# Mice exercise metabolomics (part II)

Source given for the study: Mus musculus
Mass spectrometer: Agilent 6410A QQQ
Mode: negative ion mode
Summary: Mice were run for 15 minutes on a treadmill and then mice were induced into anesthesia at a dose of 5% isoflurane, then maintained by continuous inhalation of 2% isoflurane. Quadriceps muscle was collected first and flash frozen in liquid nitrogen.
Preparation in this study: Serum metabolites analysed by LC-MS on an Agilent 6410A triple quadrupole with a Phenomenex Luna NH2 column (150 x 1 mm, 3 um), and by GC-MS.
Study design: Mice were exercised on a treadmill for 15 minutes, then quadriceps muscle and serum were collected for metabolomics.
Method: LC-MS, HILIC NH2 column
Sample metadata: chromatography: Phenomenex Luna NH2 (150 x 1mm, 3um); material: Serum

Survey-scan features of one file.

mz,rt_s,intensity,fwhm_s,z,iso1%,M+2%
192.072,250,7.3e2,17,-,-,-
325.022,251,8.1e2,12,-,-,-
194.908,252,1.3e3,36,-,-,-
135.973,252,7.2e2,43,-,-,-
261.131,254,8.3e2,5,-,-,-
288.067,254,7.1e2,8,-,-,-
487.299,255,1.1e3,10,-,-,-
265.035,255,1.0e3,12,-,-,-
194.059,255,8.9e2,25,-,-,-
198.960,256,9.6e2,12,-,-,-
289.076,256,7.9e2,10,-,-,-
494.971,258,1.0e3,61,-,-,-
205.058,258,7.0e2,6,-,-,-
257.051,259,1.2e3,53,-,-,-
285.051,259,1.1e3,12,-,-,-
197.812,260,9.4e2,19,-,-,-
351.223,260,6.9e2,8,-,-,-
185.157,261,1.0e3,10,-,-,-
194.986,261,8.4e2,17,-,-,-
175.165,261,7.6e2,46,-,-,-
211.068,262,1.3e3,69,-,-,-
230.917,263,1.0e3,60,-,-,-
235.002,263,8.4e2,37,-,-,-
330.082,263,7.3e2,30,-,-,-
194.936,264,1.1e3,42,-,-,-
269.246,264,8.6e2,10,-,-,-
345.092,265,9.2e2,57,-,-,-
983.994,266,7.5e2,61,-,-,-
285.048,267,1.2e3,4,-,-,-
261.134,267,1.1e3,16,-,-,-
329.097,267,8.9e2,19,-,-,-
286.105,268,1.4e3,71,-,-,-
487.292,269,8.0e2,6,-,-,-
265.034,270,1.2e3,17,-,-,-
219.849,270,7.1e2,37,-,-,-
233.004,271,1.7e3,10,-,-,-
230.920,271,8.7e2,9,-,-,-
253.076,271,7.0e2,17,-,-,-
174.062,272,7.0e2,28,-,-,-
158.128,273,9.3e2,8,-,-,-
